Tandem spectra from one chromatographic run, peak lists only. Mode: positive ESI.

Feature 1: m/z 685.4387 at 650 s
216.9234 : 0.01
226.9519 : 0.03
617.4465 : 0.01
683.5339 : 0.01
685.4366 : 1.00

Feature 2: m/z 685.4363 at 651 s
685.4359 : 1.00

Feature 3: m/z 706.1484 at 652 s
216.9215 : 0.16
495.2660 : 0.58
551.3292 : 0.53
552.3398 : 0.12
607.3978 : 0.56
608.3893 : 0.16
663.4520 : 0.72
664.4534 : 0.25
665.4522 : 0.10
706.1449 : 1.00

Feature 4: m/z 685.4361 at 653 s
685.4360 : 1.00

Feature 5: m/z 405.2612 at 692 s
293.1332 : 0.03
405.2603 : 1.00

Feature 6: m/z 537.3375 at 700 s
281.2960 : 0.09
282.2790 : 0.37
283.2815 : 0.06
534.4860 : 0.04
535.3232 : 0.04
537.3412 : 1.00

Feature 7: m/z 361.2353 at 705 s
90.9764 : 0.05
249.1114 : 0.05
268.2968 : 0.04
361.2354 : 1.00

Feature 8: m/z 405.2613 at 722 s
64.9748 : 0.03
405.2608 : 1.00

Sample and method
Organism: Homo sapiens
Mass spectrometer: maXis
Preparation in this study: Feces extracted in 50% MeOH with sulfamethazine, diluted 10x, C18 reversed-phase UHPLC on a Bruker maXis Impact QTOF.
Treatment: no buffer
Extract: 50% methanol
Clinical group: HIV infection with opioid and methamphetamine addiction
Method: C18 RP-UHPLC, Bruker maXis Impact
Material: feces
Study: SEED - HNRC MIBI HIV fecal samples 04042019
